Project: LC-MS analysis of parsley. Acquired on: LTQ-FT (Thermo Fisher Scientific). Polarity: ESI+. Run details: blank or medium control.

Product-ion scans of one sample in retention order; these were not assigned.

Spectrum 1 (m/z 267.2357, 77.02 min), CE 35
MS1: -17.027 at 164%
Major [> 20 %]: m/z 249.1558 / 250.8492
Minor [≤ 20 %]: m/z 108.9250 / 123.0400 / 149.1009 / 169.0432 / 209.1572 / 221.0500 / 231.1029 / 239.1966

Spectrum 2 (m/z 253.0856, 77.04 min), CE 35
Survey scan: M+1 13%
Major [> 20 %]: m/z 151.0357 / 235.2579
Minor [≤ 20 %]: m/z 128.9884 / 151.9338 / 195.1615 / 197.1296 / 217.1674 / 225.1176 / 238.1088 / 239.0235

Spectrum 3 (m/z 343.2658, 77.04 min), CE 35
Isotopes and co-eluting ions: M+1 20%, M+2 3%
Major [> 20 %]: m/z 325.1735

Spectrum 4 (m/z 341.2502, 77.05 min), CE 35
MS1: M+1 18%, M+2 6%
Major [> 20 %]: m/z 323.1776
Minor [≤ 20 %]: m/z 121.0317 / 135.0817 / 247.2490 / 305.2825

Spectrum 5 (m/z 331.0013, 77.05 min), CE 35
Major [> 20 %]: m/z 252.9865 / 254.8893
Minor [≤ 20 %]: m/z 129.9977 / 175.0036 / 176.9669 / 298.9808 / 312.2407 / 313.2271

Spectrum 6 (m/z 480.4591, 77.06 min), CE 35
Major [> 20 %]: m/z 252.2290 / 278.2086 / 332.8107 / 335.1447 / 380.4559 / 402.3080 / 420.2555 / 422.3952 / 462.5416 / 463.3322

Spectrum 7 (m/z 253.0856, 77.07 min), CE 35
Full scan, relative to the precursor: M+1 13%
Major [> 20 %]: m/z 151.0430 / 235.0737 / 238.0116
Minor [≤ 20 %]: m/z 123.1268 / 129.0377 / 164.9829 / 179.0631 / 197.0781 / 217.0988 / 225.1750

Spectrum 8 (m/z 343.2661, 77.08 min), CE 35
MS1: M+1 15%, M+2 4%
Major [> 20 %]: m/z 325.2190
Minor [≤ 20 %]: m/z 307.3006

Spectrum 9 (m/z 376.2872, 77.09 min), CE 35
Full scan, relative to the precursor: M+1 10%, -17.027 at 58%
Major [> 20 %]: m/z 255.3222 / 326.8031 / 358.3519 / 359.2457
Minor [≤ 20 %]: m/z 121.0663 / 184.7943 / 319.2477 / 329.9515 / 331.3904 / 341.3447

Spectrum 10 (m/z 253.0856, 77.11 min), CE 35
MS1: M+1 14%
Major [> 20 %]: m/z 151.0016 / 235.1957
Minor [≤ 20 %]: m/z 129.0047 / 175.0165 / 179.0955 / 195.1342 / 197.1537 / 217.1781 / 225.1500 / 238.0679

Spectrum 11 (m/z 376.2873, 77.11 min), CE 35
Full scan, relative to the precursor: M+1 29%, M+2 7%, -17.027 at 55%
Major [> 20 %]: m/z 255.2252 / 341.2286 / 358.2913 / 359.0579
Minor [≤ 20 %]: m/z 157.0908 / 213.0725 / 221.2206 / 301.3274 / 310.8249 / 345.0994

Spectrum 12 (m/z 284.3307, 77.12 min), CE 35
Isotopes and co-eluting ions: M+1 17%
Major [> 20 %]: m/z 84.9110 / 136.0746 / 222.9297 / 248.1849 / 266.0793
Minor [≤ 20 %]: m/z 178.0214 / 243.2223 / 257.1179 / 268.1511 / 268.8578

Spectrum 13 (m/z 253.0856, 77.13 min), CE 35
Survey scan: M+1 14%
Major [> 20 %]: m/z 150.9775 / 151.9908 / 226.1357 / 236.1708 / 237.2295 / 239.1899
Minor [≤ 20 %]: m/z 106.0359 / 208.1488 / 220.2445 / 235.2597

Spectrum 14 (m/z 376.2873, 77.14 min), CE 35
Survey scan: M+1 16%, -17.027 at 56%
Major [> 20 %]: m/z 255.2712 / 358.1736 / 359.1183
Minor [≤ 20 %]: m/z 138.9870 / 227.1021 / 305.0597 / 313.2905 / 334.8315 / 341.1333 / 369.6869

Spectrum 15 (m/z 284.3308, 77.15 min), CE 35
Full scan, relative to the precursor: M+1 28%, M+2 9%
Major [> 20 %]: m/z 84.9998 / 222.9178 / 248.3069 / 266.2161 / 268.1025
Minor [≤ 20 %]: m/z 98.9510 / 150.1713 / 224.0826 / 225.2254 / 226.2568

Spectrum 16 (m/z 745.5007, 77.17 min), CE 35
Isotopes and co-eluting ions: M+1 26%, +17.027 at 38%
Major [> 20 %]: m/z 399.2603 / 431.1581 / 534.3441 / 541.4319 / 573.7117 / 612.7126 / 657.3903 / 671.2255 / 711.9860 / 727.0576

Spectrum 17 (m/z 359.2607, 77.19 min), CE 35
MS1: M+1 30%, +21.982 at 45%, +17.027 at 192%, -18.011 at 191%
Major [> 20 %]: m/z 341.3465
Minor [≤ 20 %]: m/z 207.0318 / 251.1190 / 321.6934 / 323.2378

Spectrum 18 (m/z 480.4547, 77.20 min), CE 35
Major [> 20 %]: m/z 215.0636 / 306.1183 / 323.2077 / 338.3749 / 349.1617 / 381.2397 / 436.2647 / 437.4472 / 462.2189 / 463.0583

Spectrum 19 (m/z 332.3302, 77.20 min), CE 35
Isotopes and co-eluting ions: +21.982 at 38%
Major [> 20 %]: m/z 240.2023
Minor [≤ 20 %]: m/z 253.9952 / 313.8192 / 315.0435

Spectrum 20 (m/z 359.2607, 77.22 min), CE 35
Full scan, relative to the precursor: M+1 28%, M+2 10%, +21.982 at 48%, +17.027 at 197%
Major [> 20 %]: m/z 341.1775
Minor [≤ 20 %]: m/z 160.8108 / 247.1457 / 251.2555 / 313.1527 / 314.1476

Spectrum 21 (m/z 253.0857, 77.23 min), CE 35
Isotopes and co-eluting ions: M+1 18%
Major [> 20 %]: m/z 150.8656 / 151.9444 / 236.2834 / 237.2171 / 239.1699
Minor [≤ 20 %]: m/z 124.0233 / 168.0632 / 226.0924 / 235.1637 / 238.1202

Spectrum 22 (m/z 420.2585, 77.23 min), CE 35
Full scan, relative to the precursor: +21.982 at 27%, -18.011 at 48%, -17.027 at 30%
Major [> 20 %]: m/z 183.0640 / 253.1800 / 258.9938 / 335.1797 / 368.9730 / 384.2708 / 385.4445 / 402.3997 / 403.3650 / 404.1672

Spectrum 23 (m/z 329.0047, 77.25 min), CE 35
Major [> 20 %]: m/z 250.8660 / 252.8737 / 310.2018
Minor [≤ 20 %]: m/z 98.8881 / 174.8304 / 176.9828 / 311.1441

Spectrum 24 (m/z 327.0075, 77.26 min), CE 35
Major [> 20 %]: m/z 250.8882 / 309.0886
Minor [≤ 20 %]: m/z 98.9720 / 129.0280 / 174.9684 / 213.1387 / 226.9545 / 269.2851 / 270.2768 / 291.2510

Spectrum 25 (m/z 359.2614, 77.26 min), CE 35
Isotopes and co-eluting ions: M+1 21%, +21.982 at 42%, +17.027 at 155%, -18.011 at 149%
Major [> 20 %]: m/z 341.2361
Minor [≤ 20 %]: m/z 210.9824 / 244.1905 / 247.1504 / 251.0748 / 271.1401 / 313.3356 / 317.0348 / 323.3733 / 342.2007

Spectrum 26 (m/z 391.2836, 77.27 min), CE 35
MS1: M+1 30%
Major [> 20 %]: m/z 149.0215 / 150.0450 / 278.8366 / 279.7120 / 374.3047 / 375.2183
Minor [≤ 20 %]: m/z 166.8999 / 168.0654 / 356.9140 / 382.9667

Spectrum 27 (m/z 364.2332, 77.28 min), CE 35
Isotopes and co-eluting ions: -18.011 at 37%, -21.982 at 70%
Major [> 20 %]: m/z 346.1881 / 346.9386
Minor [≤ 20 %]: m/z 199.1581 / 236.0771 / 237.8543 / 302.1290 / 306.1116 / 320.2924 / 322.0708 / 336.3706

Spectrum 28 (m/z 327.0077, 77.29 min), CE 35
Major [> 20 %]: m/z 251.0092 / 309.1682
Minor [≤ 20 %]: m/z 98.8901 / 143.1088 / 174.9184 / 213.0799 / 227.1889 / 249.1161 / 291.2750 / 308.2107

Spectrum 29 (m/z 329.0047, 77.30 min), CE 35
Major [> 20 %]: m/z 174.8124 / 250.9578 / 252.8345 / 310.1495 / 311.2726
Minor [≤ 20 %]: m/z 99.0046 / 177.0440 / 250.2667 / 297.2490

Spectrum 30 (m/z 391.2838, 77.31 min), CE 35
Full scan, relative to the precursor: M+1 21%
Major [> 20 %]: m/z 148.9955 / 149.9966 / 166.9662
Minor [≤ 20 %]: m/z 168.0234 / 261.0917 / 280.2027 / 335.1838 / 343.4021 / 356.7707 / 383.3990

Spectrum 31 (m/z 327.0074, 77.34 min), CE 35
Major [> 20 %]: m/z 250.9261 / 309.2303
Minor [≤ 20 %]: m/z 98.9610 / 174.9319 / 213.1359 / 227.0594 / 249.2657 / 270.1971 / 291.2029 / 308.3153

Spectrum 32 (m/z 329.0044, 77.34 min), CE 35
Major [> 20 %]: m/z 174.9605 / 250.8538 / 253.0230 / 310.1800
Minor [≤ 20 %]: m/z 98.9152 / 176.9450 / 255.1973 / 297.1274 / 311.1506

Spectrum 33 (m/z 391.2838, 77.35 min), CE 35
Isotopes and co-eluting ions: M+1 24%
Major [> 20 %]: m/z 149.0083 / 149.9756 / 279.0545 / 374.3359
Minor [≤ 20 %]: m/z 140.9498 / 167.9260 / 225.1308 / 261.8334 / 279.8731 / 383.4007

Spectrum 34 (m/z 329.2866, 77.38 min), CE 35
Major [> 20 %]: m/z 174.8883 / 250.8965 / 252.9628 / 311.1395
Minor [≤ 20 %]: m/z 98.9335 / 176.8885 / 255.1898 / 297.0930

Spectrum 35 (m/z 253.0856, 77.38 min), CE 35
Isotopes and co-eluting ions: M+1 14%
Major [> 20 %]: m/z 150.9789 / 151.9529 / 226.0484 / 236.2145 / 237.2489 / 238.9460 / 253.0873
Minor [≤ 20 %]: m/z 94.8630 / 129.8258 / 208.2227

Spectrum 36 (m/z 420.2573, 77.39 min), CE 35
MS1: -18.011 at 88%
Major [> 20 %]: m/z 376.0949 / 384.8258 / 402.2724 / 403.1914
Minor [≤ 20 %]: m/z 137.0836 / 299.0539 / 334.2010 / 335.0453 / 345.9985 / 370.9099

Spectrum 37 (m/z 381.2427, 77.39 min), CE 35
Major [> 20 %]: m/z 363.2446
Minor [≤ 20 %]: m/z 281.0945 / 293.0222 / 321.2212 / 323.3055 / 364.1597

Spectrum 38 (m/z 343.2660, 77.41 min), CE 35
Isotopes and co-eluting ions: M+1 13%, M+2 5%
Major [> 20 %]: m/z 325.2263
Minor [≤ 20 %]: m/z 307.2341

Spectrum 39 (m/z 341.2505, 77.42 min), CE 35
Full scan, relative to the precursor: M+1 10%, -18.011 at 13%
Major [> 20 %]: m/z 323.2142
Minor [≤ 20 %]: m/z 121.0793 / 135.0269 / 247.2895

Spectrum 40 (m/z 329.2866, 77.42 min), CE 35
Major [> 20 %]: m/z 251.0170 / 252.8717 / 311.1539
Minor [≤ 20 %]: m/z 174.9626 / 176.9597 / 255.0879 / 297.1570

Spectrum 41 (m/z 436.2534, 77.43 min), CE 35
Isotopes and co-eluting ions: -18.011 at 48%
Major [> 20 %]: m/z 418.0955 / 419.2545
Minor [≤ 20 %]: m/z 226.0714 / 250.1400 / 362.0887 / 372.8237 / 378.3828 / 383.0744 / 387.0246 / 400.2191

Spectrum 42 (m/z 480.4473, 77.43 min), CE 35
Major [> 20 %]: m/z 295.3118 / 406.0161 / 420.3613 / 422.0744 / 444.7497 / 462.3273
Minor [≤ 20 %]: m/z 149.0685 / 160.1125 / 323.1056 / 439.3134

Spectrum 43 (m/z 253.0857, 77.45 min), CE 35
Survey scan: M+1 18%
Major [> 20 %]: m/z 151.0345
Minor [≤ 20 %]: m/z 129.0250 / 177.1318 / 179.0538 / 194.9513 / 197.1785 / 217.2048 / 225.1825 / 235.2941 / 238.1123

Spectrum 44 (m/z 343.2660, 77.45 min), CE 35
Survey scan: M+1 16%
Major [> 20 %]: m/z 325.2312
Minor [≤ 20 %]: m/z 282.2538 / 307.2070

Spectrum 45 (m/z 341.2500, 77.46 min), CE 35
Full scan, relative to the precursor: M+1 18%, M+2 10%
Major [> 20 %]: m/z 323.2207
Minor [≤ 20 %]: m/z 121.0188 / 135.0508 / 247.3133 / 305.2971

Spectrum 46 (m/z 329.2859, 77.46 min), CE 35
Major [> 20 %]: m/z 250.9757 / 252.9242 / 311.2902
Minor [≤ 20 %]: m/z 98.8512 / 174.9650 / 176.8390 / 255.0684

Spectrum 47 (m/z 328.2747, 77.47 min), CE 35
Major [> 20 %]: m/z 310.2291
Minor [≤ 20 %]: m/z 214.1854 / 250.2823 / 251.0479 / 251.9542 / 282.1582 / 292.2772 / 293.1990 / 297.3615 / 311.1763

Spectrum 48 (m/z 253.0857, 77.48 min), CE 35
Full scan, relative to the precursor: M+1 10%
Major [> 20 %]: m/z 150.9769
Minor [≤ 20 %]: m/z 128.9524 / 169.0763 / 174.9848 / 178.9410 / 197.0987 / 217.1362 / 225.1571 / 235.1474 / 238.1221

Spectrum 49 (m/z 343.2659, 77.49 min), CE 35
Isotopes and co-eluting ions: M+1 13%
Major [> 20 %]: m/z 325.1960

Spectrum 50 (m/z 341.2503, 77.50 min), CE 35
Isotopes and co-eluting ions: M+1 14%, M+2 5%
Major [> 20 %]: m/z 323.2513
Minor [≤ 20 %]: m/z 120.9569 / 135.0405 / 247.2679 / 305.3271

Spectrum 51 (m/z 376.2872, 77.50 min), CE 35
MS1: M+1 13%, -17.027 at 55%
Major [> 20 %]: m/z 134.8952 / 191.2381 / 206.2246 / 271.8505 / 284.7077 / 340.0820 / 341.1466 / 358.4082 / 359.2940
Minor [≤ 20 %]: m/z 357.8073

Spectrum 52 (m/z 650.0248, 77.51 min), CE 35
Major [> 20 %]: m/z 197.0920 / 345.3108 / 393.3610 / 534.1330 / 561.8220 / 591.0782 / 603.6359 / 631.4272 / 632.4338
Minor [≤ 20 %]: m/z 591.8073

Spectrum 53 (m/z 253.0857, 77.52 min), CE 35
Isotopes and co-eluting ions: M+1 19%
Major [> 20 %]: m/z 150.9541
Minor [≤ 20 %]: m/z 128.9087 / 167.0676 / 194.9524 / 197.1308 / 207.2189 / 217.1585 / 225.1250 / 235.1337 / 238.1461

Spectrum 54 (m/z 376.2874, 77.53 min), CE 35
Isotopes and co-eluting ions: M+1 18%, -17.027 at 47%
Major [> 20 %]: m/z 255.2572 / 340.9045 / 352.8690 / 358.3537 / 359.1155
Minor [≤ 20 %]: m/z 299.1207 / 311.0771 / 327.1919 / 339.0492 / 340.0166

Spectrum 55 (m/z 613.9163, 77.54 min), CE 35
Major [> 20 %]: m/z 351.9265 / 369.3003 / 391.3199 / 411.3406 / 441.1509 / 483.1755 / 499.5355 / 553.6351 / 575.2958 / 595.1793

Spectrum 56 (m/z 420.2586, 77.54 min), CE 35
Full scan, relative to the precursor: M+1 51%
Major [> 20 %]: m/z 357.3093 / 376.4439 / 402.2887
Minor [≤ 20 %]: m/z 287.1562 / 335.1976 / 343.3395 / 360.4464 / 369.3600 / 401.2708 / 403.2880

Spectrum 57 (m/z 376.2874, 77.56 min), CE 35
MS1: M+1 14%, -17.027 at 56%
Major [> 20 %]: m/z 358.1678 / 359.0108
Minor [≤ 20 %]: m/z 136.9817 / 151.0307 / 194.9034 / 300.2233 / 307.1994 / 320.1081 / 341.1284 / 345.1290

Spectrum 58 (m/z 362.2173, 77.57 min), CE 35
Major [> 20 %]: m/z 326.2642 / 344.1929 / 345.0062
Minor [≤ 20 %]: m/z 134.0643 / 252.8832 / 255.1198 / 282.9253 / 295.0680 / 319.0977 / 331.1158

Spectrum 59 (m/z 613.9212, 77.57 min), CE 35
Major [> 20 %]: m/z 193.0342 / 351.2727 / 367.2363 / 369.1841 / 411.4218 / 482.4778 / 483.3807 / 553.6492 / 595.1328 / 596.1659

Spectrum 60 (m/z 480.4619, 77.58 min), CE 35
Major [> 20 %]: m/z 154.1513 / 253.1100 / 278.8142 / 344.9495 / 406.9879 / 411.0231 / 421.2070 / 448.9030 / 461.7797 / 463.4234

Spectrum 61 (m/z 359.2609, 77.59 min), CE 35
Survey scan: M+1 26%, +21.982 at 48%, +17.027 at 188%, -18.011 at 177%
Major [> 20 %]: m/z 341.1847
Minor [≤ 20 %]: m/z 211.1408 / 219.2567 / 241.0131 / 247.1395 / 251.2195 / 296.1603 / 315.1656 / 323.2861 / 342.2096

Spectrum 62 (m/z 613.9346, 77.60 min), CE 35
Major [> 20 %]: m/z 351.1688 / 383.3658 / 423.2855 / 467.4659 / 483.2590 / 525.5707 / 555.5356 / 578.2936 / 595.3237 / 596.6161

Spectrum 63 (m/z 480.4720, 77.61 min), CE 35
Major [> 20 %]: m/z 237.0932 / 281.1258 / 350.2054 / 420.3419 / 421.2079 / 422.4070 / 434.1383 / 443.9929 / 462.0753 / 463.1751

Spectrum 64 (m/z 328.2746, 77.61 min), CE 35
Major [> 20 %]: m/z 310.1591
Minor [≤ 20 %]: m/z 128.9654 / 214.2061 / 250.1625 / 250.9952 / 251.9627 / 282.3259 / 293.1348 / 311.1232

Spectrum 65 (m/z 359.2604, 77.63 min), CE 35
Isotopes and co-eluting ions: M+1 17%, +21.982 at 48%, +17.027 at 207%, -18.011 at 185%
Major [> 20 %]: m/z 341.2465
Minor [≤ 20 %]: m/z 173.0399 / 179.1038 / 213.2427 / 251.1091 / 265.2837 / 270.8203 / 277.1278 / 285.2333 / 323.3086

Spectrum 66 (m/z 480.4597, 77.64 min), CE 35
Major [> 20 %]: m/z 277.2690 / 351.0894 / 392.7070 / 420.1056 / 422.3066 / 429.0255 / 435.2349 / 444.4203 / 462.1331 / 463.0556

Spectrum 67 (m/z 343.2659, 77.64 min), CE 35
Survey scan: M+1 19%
Major [> 20 %]: m/z 326.1940
Minor [≤ 20 %]: m/z 327.2374

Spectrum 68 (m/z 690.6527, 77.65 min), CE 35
Major [> 20 %]: m/z 251.1689 / 298.8536 / 423.3170 / 439.6932 / 577.0827 / 586.3166 / 653.7125 / 655.2548 / 673.3774 / 681.8166

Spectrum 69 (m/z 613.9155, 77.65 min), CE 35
Major [> 20 %]: m/z 283.2774 / 297.2167 / 325.3413 / 337.3005 / 353.3943 / 367.4337 / 425.3184 / 483.1591 / 595.5982 / 596.4154

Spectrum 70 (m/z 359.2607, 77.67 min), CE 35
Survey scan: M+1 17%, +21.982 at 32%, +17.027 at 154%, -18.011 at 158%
Major [> 20 %]: m/z 341.2004
Minor [≤ 20 %]: m/z 107.0485 / 220.9420 / 251.2521 / 265.2902 / 271.2281 / 313.3185 / 323.1896 / 342.2275 / 350.6565

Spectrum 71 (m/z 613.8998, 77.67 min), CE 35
Major [> 20 %]: m/z 236.7853 / 426.8309 / 441.0453 / 465.3552 / 483.2119 / 553.0982 / 577.3641 / 579.3096 / 595.7366 / 596.4647

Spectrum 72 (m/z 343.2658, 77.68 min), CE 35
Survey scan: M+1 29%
Major [> 20 %]: m/z 326.2333
Minor [≤ 20 %]: m/z 308.3549 / 309.2675 / 313.1164 / 327.0302

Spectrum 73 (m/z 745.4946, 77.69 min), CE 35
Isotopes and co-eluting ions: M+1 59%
Major [> 20 %]: m/z 280.9067 / 361.1519 / 386.9239 / 537.3224 / 613.2850 / 709.6997 / 727.1833 / 728.2139
Minor [≤ 20 %]: m/z 451.4384 / 662.0068

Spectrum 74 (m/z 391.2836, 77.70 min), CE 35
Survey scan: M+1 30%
Major [> 20 %]: m/z 148.9440 / 149.9712
Minor [≤ 20 %]: m/z 260.2426 / 280.3199 / 326.3344 / 331.2454 / 332.1443 / 333.3352 / 343.3721 / 371.1791

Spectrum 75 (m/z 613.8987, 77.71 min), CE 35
Major [> 20 %]: m/z 255.2428 / 281.2634 / 335.6729 / 355.4346 / 368.3585 / 539.3383 / 550.7693 / 567.6125 / 578.4300 / 596.5836

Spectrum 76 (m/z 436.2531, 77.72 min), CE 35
Major [> 20 %]: m/z 365.9848 / 399.9499 / 418.4458 / 419.2480
Minor [≤ 20 %]: m/z 251.2353 / 261.9615 / 375.3525 / 377.2967 / 378.4054 / 381.0855

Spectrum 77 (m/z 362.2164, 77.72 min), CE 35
Major [> 20 %]: m/z 123.0217 / 187.1671 / 285.1436 / 302.0493 / 316.3308 / 317.8957 / 326.3249 / 344.1735 / 344.9616 / 353.8214

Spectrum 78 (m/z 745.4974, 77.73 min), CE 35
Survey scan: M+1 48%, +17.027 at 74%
Major [> 20 %]: m/z 282.1743 / 393.2219 / 481.2602 / 555.5350 / 629.4208 / 685.0286 / 709.4551 / 726.8311 / 727.6226 / 728.4658

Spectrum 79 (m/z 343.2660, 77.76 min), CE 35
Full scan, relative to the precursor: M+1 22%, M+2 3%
Major [> 20 %]: m/z 326.2195
Minor [≤ 20 %]: m/z 308.3590 / 327.0392

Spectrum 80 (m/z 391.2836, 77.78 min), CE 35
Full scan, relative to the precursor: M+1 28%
Major [> 20 %]: m/z 148.9895 / 149.9634 / 166.8858 / 278.8249 / 279.8201 / 374.2805
Minor [≤ 20 %]: m/z 343.2617 / 356.8188 / 365.0310 / 375.0960

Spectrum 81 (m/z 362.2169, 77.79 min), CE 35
Major [> 20 %]: m/z 317.9182 / 327.3019 / 344.3663 / 345.0613 / 353.2901
Minor [≤ 20 %]: m/z 134.9728 / 175.1378 / 194.1976 / 330.7205 / 343.2008

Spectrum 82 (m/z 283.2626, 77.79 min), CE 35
Major [> 20 %]: m/z 94.9431 / 247.1568 / 265.2119
Minor [≤ 20 %]: m/z 109.1141 / 122.9994 / 135.0056 / 149.0951 / 150.8635 / 168.9973 / 177.1783

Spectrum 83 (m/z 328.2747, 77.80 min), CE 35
Major [> 20 %]: m/z 310.1680
Minor [≤ 20 %]: m/z 214.1479 / 252.1253 / 282.1515 / 292.2599 / 293.0810 / 311.2035

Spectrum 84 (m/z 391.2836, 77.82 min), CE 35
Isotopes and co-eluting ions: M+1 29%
Major [> 20 %]: m/z 148.9940 / 149.9838 / 168.0302 / 279.9234 / 374.2811
Minor [≤ 20 %]: m/z 166.9903 / 228.1241 / 279.0264 / 334.3813 / 356.9586

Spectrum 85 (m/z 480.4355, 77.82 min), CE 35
Major [> 20 %]: m/z 420.2277 / 422.4048 / 462.4014 / 463.3089
Minor [≤ 20 %]: m/z 235.0844 / 337.1162 / 393.4137 / 416.8310 / 434.2345 / 444.7036

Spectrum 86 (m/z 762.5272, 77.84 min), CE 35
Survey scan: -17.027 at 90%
Major [> 20 %]: m/z 296.3379 / 415.4076 / 495.3312 / 512.2679 / 561.3864 / 639.4493 / 726.3715 / 734.5052 / 735.4409 / 744.1987

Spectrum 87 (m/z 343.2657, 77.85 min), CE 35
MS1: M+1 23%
Major [> 20 %]: m/z 325.2012
Minor [≤ 20 %]: m/z 307.1475

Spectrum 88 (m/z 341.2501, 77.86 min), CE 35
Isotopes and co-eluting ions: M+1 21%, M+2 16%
Major [> 20 %]: m/z 323.2043
Minor [≤ 20 %]: m/z 134.9662 / 247.2319 / 305.2159

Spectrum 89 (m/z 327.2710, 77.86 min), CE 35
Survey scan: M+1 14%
Major [> 20 %]: m/z 250.9086 / 252.8539 / 311.1890
Minor [≤ 20 %]: m/z 174.8362 / 176.9840 / 181.1275 / 196.9417 / 255.1628 / 287.7704 / 297.2157

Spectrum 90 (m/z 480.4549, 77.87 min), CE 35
Major [> 20 %]: m/z 359.1873 / 420.8128 / 444.3648 / 462.2398 / 463.2367
Minor [≤ 20 %]: m/z 255.1938 / 308.2671 / 319.9172 / 419.8210 / 449.1333

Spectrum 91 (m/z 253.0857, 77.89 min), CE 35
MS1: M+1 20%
Major [> 20 %]: m/z 150.9610 / 235.1384 / 253.0881
Minor [≤ 20 %]: m/z 129.0333 / 179.0689 / 194.9389 / 197.1316 / 217.1189 / 225.1251 / 237.9883

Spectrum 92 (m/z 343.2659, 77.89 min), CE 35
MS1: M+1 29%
Major [> 20 %]: m/z 325.2355
Minor [≤ 20 %]: m/z 307.0887

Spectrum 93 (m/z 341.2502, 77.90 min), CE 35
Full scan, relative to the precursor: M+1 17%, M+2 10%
Major [> 20 %]: m/z 323.2776
Minor [≤ 20 %]: m/z 120.9319 / 135.0991 / 305.1848

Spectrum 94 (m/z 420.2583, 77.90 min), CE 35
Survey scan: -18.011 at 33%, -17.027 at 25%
Major [> 20 %]: m/z 315.2320 / 357.1467 / 360.3165 / 363.3652 / 371.0345 / 383.2745 / 384.4676 / 385.1292 / 402.2164 / 403.2405

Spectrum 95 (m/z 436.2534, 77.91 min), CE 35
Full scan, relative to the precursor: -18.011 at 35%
Major [> 20 %]: m/z 375.3860 / 390.2698 / 418.2430 / 419.1814
Minor [≤ 20 %]: m/z 150.9561 / 188.8339 / 243.0552 / 345.3790 / 400.1089 / 401.2095

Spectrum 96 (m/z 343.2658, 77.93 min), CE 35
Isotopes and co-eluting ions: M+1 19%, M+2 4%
Major [> 20 %]: m/z 325.1958
Minor [≤ 20 %]: m/z 307.2523

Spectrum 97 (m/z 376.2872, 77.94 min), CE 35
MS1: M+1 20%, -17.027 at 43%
Major [> 20 %]: m/z 341.0396 / 358.3560 / 359.3244
Minor [≤ 20 %]: m/z 169.0739 / 259.8315 / 289.1247 / 302.0233 / 303.0586 / 315.3215 / 333.2435

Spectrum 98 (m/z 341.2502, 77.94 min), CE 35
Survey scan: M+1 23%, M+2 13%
Major [> 20 %]: m/z 323.2167
Minor [≤ 20 %]: m/z 135.0247 / 247.2162 / 305.2626

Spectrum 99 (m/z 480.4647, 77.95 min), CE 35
Major [> 20 %]: m/z 181.1906 / 267.2195 / 341.1797 / 380.4096 / 420.3065 / 426.9742 / 444.5457 / 445.2324 / 462.2149 / 463.1671

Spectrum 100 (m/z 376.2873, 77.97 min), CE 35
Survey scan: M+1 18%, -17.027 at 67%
Major [> 20 %]: m/z 123.0396 / 245.2444 / 341.4116 / 358.0578 / 359.1398
Minor [≤ 20 %]: m/z 223.1428 / 292.2295 / 320.0798 / 334.8102 / 353.1459
